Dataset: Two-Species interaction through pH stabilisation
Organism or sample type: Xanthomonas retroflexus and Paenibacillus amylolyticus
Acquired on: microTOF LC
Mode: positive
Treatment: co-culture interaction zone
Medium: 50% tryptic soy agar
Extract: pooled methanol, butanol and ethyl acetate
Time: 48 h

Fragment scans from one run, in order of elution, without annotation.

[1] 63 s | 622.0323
622.0289	100
540.0078	17
477.9866	8
558.0139	6
393.9720	6
415.9711	4
475.9919	4
289.9489	4
331.9546	3
413.9761	3
269.9446	2
455.9935	2
351.9660	2
541.0007	2

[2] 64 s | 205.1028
118.0700	100
143.0767	57
146.0651	51
115.0591	43
144.0835	33
117.0625	28
142.0694	23
130.0693	18
132.0851	18
170.0640	16
91.0582	12
119.0736	11
159.0963	10
188.0750	7

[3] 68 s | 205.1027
118.0703	100
143.0770	65
146.0646	54
115.0590	43
144.0833	36
142.0699	35
117.0635	30
132.0834	26
130.0685	21
170.0641	17
119.0728	11
91.0575	10
188.0743	8
116.0624	8

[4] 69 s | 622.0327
622.0292	100
540.0052	15
477.9863	6
393.9671	6
331.9549	5
558.0179	4
455.9913	3
413.9754	3
475.9952	3
415.9734	2
541.0074	2
351.9679	2
373.9652	2
411.9807	2

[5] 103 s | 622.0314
622.0304	100
540.0070	14
477.9898	6
558.0208	5
393.9733	5
475.9926	4
413.9785	3
455.9891	3
415.9758	3
331.9599	3
289.9496	2
269.9405	2
290.9323	2
457.9837	2

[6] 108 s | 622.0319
622.0300	100
540.0066	14
477.9907	5
393.9720	5
558.0164	5
455.9882	5
475.9930	4
351.9625	3
413.9774	2
541.0097	2
289.9448	2
331.9555	2
415.9760	2
247.9361	1

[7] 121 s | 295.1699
136.0802	100
119.0536	32
91.0576	17
137.0828	13
107.0544	6

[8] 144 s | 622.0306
622.0320	100
540.0062	15
558.0174	7
477.9900	7
393.9717	4
475.9910	4
455.9916	4
413.9789	3
331.9576	3
351.9629	3
541.0043	3
329.9638	2
415.9755	2
289.9449	2

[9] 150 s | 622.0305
622.0292	100
540.0057	15
477.9880	7
558.0157	6
393.9712	5
475.9913	4
331.9570	4
413.9796	3
455.9891	3
415.9759	3
351.9624	2
541.0081	2
127.0911	2
289.9462	1

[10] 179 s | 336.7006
239.1534	100
242.1315	38
185.1087	24
283.1931	23
285.2072	20
256.1810	19
240.1582	18
313.2018	15
116.0757	15
112.0931	11
169.1164	9
174.1297	9
217.1349	8
120.0888	8

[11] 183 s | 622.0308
622.0297	100
540.0063	16
477.9898	7
475.9926	6
558.0148	5
393.9753	5
455.9880	4
331.9588	4
415.9752	3
413.9769	3
280.1692	3
289.9486	2
274.9310	2
171.0835	2

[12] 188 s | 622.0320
622.0300	100
540.0062	17
477.9867	7
558.0151	5
475.9935	5
393.9720	4
415.9756	3
455.9900	3
413.9789	3
331.9588	3
289.9478	2
351.9647	2
269.9442	2
120.0860	2

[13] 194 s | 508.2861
337.2268	100
244.1704	93
217.1373	69
136.0799	56
183.1537	54
155.0868	48
365.2215	42
252.1389	40
229.1583	31
245.1392	29
261.1277	27
120.0854	27
240.1744	21
233.1319	21

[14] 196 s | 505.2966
337.2283	100
244.1699	82
217.1379	55
155.0863	47
365.2215	41
136.0814	40
183.1542	38
252.1378	35
226.1584	27
245.1373	26
261.1279	21
240.1755	21
120.0857	20
147.1179	18

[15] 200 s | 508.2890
337.2269	100
244.1695	90
217.1377	61
136.0805	47
365.2213	45
155.0859	40
252.1370	35
183.1539	34
233.1318	28
261.1274	23
245.1421	20
120.0854	19
338.2295	18
240.1748	17

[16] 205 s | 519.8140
185.1686	100
155.0861	68
127.0911	40
213.1626	38
116.0765	38
410.2533	37
342.2063	35
313.6962	33
217.1384	28
169.1324	26
336.2049	25
240.1622	22
393.2282	21
254.1527	19

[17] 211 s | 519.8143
185.1687	100
155.0869	87
342.2077	67
410.2519	59
116.0749	47
313.6982	44
393.2257	39
169.1333	31
127.0915	29
217.1375	28
254.1569	25
302.1529	23
336.2065	21
382.2600	19

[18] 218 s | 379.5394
120.0864	100
129.1067	86
240.1372	44
226.1588	35
320.1649	27
301.1916	22
258.1484	21
136.0813	18
279.1355	17
354.1484	15
371.1783	15
217.1349	15
274.1595	13
121.0856	12

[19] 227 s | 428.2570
298.1794	100
397.2470	60
197.1338	50
263.1429	45
199.1130	45
296.2009	34
280.1677	28
169.1370	26
171.1199	23
299.1814	18
369.2532	17
395.2650	10
264.1464	10
398.2484	9

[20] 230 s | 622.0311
622.0306	100
540.0067	17
477.9885	5
558.0142	5
393.9737	5
331.9567	4
413.9743	4
189.0907	4
120.0868	4
475.9935	4
318.1818	3
455.9908	3
351.9656	3
415.9763	3

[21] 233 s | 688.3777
169.1378	100
338.1374	90
409.2112	60
437.2061	48
197.1296	30
155.0877	19
339.1413	17
116.0763	16
241.0876	14
410.2319	13
170.1398	11
217.1362	10
302.1533	9
310.2058	9

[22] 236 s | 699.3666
699.3661	100
169.1378	32
437.2039	23
338.1421	20
409.2167	17
579.3271	16
651.3408	14
650.8431	9
116.0765	9
579.8322	8
197.1353	8
410.2153	7
155.0838	7
627.8265	7

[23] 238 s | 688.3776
169.1385	100
338.1382	88
409.2086	72
437.2037	62
197.1314	34
339.1408	18
116.0773	16
438.2035	14
255.1020	14
310.2087	13
410.2336	12
241.0885	12
155.0883	11
573.3159	10

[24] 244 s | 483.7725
263.1427	100
197.1321	85
169.1375	82
296.2002	72
360.1924	54
395.2662	40
409.2088	34
310.1446	34
381.2159	23
264.1456	23
292.1324	19
393.2515	18
294.1844	17
367.2760	16

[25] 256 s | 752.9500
360.1930	100
263.1425	67
361.1974	23
264.1454	9
308.1999	5
638.3513	5
211.1484	4
183.1534	4
409.2412	4
296.2007	3
195.1167	3
169.1378	3
362.2015	3
197.1322	3

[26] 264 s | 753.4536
360.1919	100
263.1422	57
361.1986	25
264.1469	9
308.1998	7
211.1462	6
195.1168	6
409.2514	6
362.1985	4
197.1337	4
126.0598	4
638.3486	4
424.7536	3
751.4432	3

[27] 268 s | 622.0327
622.0297	100
540.0039	16
477.9879	7
558.0172	6
393.9736	6
455.9874	3
331.9565	3
415.9773	3
413.9781	3
475.9950	3
351.9664	2
289.9477	2
245.9413	2
287.9486	2

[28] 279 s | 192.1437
119.0547	100
91.0579	61
109.0683	15
118.0702	10
192.1411	9
92.0622	5
120.0581	3

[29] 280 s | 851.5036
437.2041	100
409.2103	59
231.1742	53
338.1374	49
169.1383	47
211.1481	27
441.3080	24
550.2908	20
438.2064	20
324.2307	19
183.1544	18
410.2133	15
461.2722	10
339.1408	10

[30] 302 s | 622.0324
622.0300	100
540.0054	15
477.9908	6
393.9698	5
455.9871	5
558.0168	4
475.9952	3
413.9750	3
415.9735	3
331.9555	3
289.9460	2
351.9634	2
291.9423	2
309.9584	2

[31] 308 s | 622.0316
622.0309	100
540.0052	19
477.9915	8
393.9709	4
558.0151	4
413.9794	4
475.9922	4
351.9619	3
331.9567	3
455.9879	3
269.9430	2
289.9478	2
352.9446	2
415.9739	2

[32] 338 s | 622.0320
622.0291	100
540.0049	15
477.9881	7
475.9941	6
558.0182	5
393.9726	5
413.9755	3
455.9911	3
331.9598	2
415.9742	2
289.9439	2
351.9657	2
540.9999	2
311.9516	2

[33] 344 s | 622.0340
622.0286	100
540.0064	15
477.9905	6
558.0147	5
475.9948	4
393.9718	4
331.9589	3
455.9872	3
413.9788	3
351.9629	3
415.9745	2
329.9585	2
541.0005	2
478.9831	2

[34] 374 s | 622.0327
622.0278	100
540.0063	16
477.9872	6
558.0158	6
393.9711	5
475.9919	4
455.9878	4
331.9548	4
413.9741	4
269.9413	3
415.9783	3
541.0048	2
289.9485	2
333.9560	2

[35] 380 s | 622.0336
622.0292	100
540.0067	17
393.9722	5
455.9883	5
558.0181	4
477.9898	4
475.9930	4
415.9745	3
331.9560	3
351.9622	3
413.9770	3
269.9430	2
541.0085	2
333.9575	2

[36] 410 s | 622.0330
622.0307	100
540.0077	15
477.9884	9
558.0177	6
393.9742	5
475.9935	4
455.9893	3
351.9677	3
415.9821	2
541.0068	2
290.9324	2
413.9808	2
289.9480	2
331.9586	2

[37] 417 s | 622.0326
622.0299	100
540.0070	15
477.9898	6
393.9720	6
558.0183	6
475.9953	4
455.9874	4
413.9756	3
415.9726	3
351.9598	2
331.9588	2
541.0073	2
247.9323	2
267.9469	2

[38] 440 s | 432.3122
386.3076	100
218.1214	37
387.3117	23
172.1156	18
200.1122	10
219.1251	10
246.1148	7
432.3114	7
182.1018	4
388.3163	4
264.1247	4
173.1211	4
98.0640	3

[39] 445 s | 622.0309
622.0297	100
540.0040	18
477.9889	7
475.9957	5
558.0152	5
393.9701	4
455.9917	3
331.9582	3
413.9792	3
541.0103	2
289.9451	2
274.9364	2
245.9380	2
351.9650	2

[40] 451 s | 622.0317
622.0296	100
540.0069	14
477.9909	7
558.0208	6
393.9737	6
475.9882	5
331.9526	3
413.9793	3
455.9915	3
351.9627	2
415.9796	2
287.9496	2
353.9610	2
541.0109	2

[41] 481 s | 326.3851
186.2252	100
187.2272	26
184.2094	11

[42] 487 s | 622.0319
622.0302	100
540.0056	19
477.9897	6
558.0211	5
393.9751	4
475.9906	4
455.9899	4
331.9619	4
413.9814	3
541.0107	3
619.4382	2
351.9599	2
415.9742	2
291.9358	2

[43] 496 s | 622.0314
622.0300	100
540.0073	18
477.9921	6
558.0176	5
475.9974	5
393.9691	3
455.9883	3
619.4376	3
415.9750	3
331.9603	2
413.9780	2
541.0104	2
289.9534	2
351.9614	2

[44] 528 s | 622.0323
622.0300	100
540.0050	16
477.9886	8
455.9875	7
558.0156	6
393.9721	4
475.9955	3
413.9774	3
331.9593	3
415.9781	2
289.9470	2
287.9499	2
541.0068	2
311.9544	2

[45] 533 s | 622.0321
622.0304	100
540.0056	18
393.9735	7
558.0173	7
477.9881	6
331.9572	4
475.9950	4
455.9922	3
413.9743	3
247.9356	2
415.9786	2
351.9592	2
353.9584	2
289.9502	2

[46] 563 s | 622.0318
622.0291	100
540.0050	18
477.9892	6
558.0159	6
393.9707	5
475.9899	5
331.9551	4
329.9644	4
455.9896	3
413.9778	3
541.0045	3
289.9449	2
287.9525	2
269.9406	2

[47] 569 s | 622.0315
622.0291	100
540.0066	13
477.9908	5
558.0206	4
455.9897	3
475.9964	3
393.9725	3
331.9596	2
413.9780	2
245.9428	2
351.9633	2
289.9475	2
415.9774	2
541.0114	2

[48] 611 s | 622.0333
622.0291	100
540.0093	16
477.9846	6
393.9704	6
558.0114	5
415.9726	4
475.9914	4
331.9592	4
455.9873	3
413.9775	3
351.9649	3
269.9436	3
245.9421	2
125.9966	2

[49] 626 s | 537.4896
495.2995	100
496.3008	28
362.1972	15
361.1970	9
418.2587	7
306.1358	6
497.3040	6
282.2832	5
513.2996	5
363.1956	4

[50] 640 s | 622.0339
622.0284	100
540.0029	16
477.9860	5
393.9734	5
558.0133	5
475.9934	5
331.9553	4
351.9615	4
455.9904	4
413.9745	3
287.9508	3
415.9738	2
289.9507	2
269.9391	2

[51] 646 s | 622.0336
622.0284	100
540.0062	20
477.9836	8
558.0148	5
475.9947	5
331.9572	4
393.9747	4
415.9746	3
455.9915	3
289.9503	2
311.9512	2
351.9598	2
287.9502	2
333.9505	2

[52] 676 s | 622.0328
622.0291	100
540.0062	16
558.0170	7
477.9891	7
475.9935	6
455.9910	5
331.9523	4
393.9661	4
413.9818	3
541.0050	3
457.9826	3

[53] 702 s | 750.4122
709.3829	100
711.3829	45
710.3836	41
712.3807	16
693.3535	6
695.3497	5
694.3570	3

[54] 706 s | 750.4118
709.3838	100
711.3822	50
710.3853	44
712.3842	12
693.3510	7
695.3506	3
387.2102	3
694.3480	2
713.3898	2

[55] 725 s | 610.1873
355.0710	100
299.0648	62
285.0132	58
239.0985	48
356.0712	40
267.0022	21
357.0712	21
221.0874	21
418.9963	18
281.0549	16
300.0674	15
167.0588	14
286.0148	13
344.9761	13

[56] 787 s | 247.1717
124.0920	100
148.0901	33
165.1171	10
149.0885	5
107.0635	5

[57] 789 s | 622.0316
622.0328	100
540.0076	20
558.0142	10
393.9756	8
477.9918	7
475.9917	5
267.9461	5
289.9500	5
455.9903	4

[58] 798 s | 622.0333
622.0307	100
540.0049	17
477.9856	7
558.0140	5
393.9684	4
331.9538	4
413.9805	4
475.9959	3
455.9873	3
541.0098	2
351.9666	2
415.9760	2
269.9404	2
245.9377	2

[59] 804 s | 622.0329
622.0298	100
540.0054	16
477.9875	7
558.0141	6
393.9730	4
475.9949	3
413.9751	3
455.9899	3
351.9630	2
415.9779	2
331.9581	2
289.9441	2
541.0090	2
287.9508	1

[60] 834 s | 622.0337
622.0297	100
540.0051	13
477.9874	6
393.9724	5
558.0139	4
475.9938	3
455.9873	3
331.9562	3
541.0063	3
413.9779	3
415.9727	2
289.9473	2
351.9638	2
245.9433	1

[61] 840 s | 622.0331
622.0347	100
540.0103	14
477.9942	6
558.0204	5
393.9757	4
475.9963	4
413.9802	3
455.9882	3
331.9618	2
541.0132	2
415.9763	2
269.9467	2
351.9691	2
289.9530	2
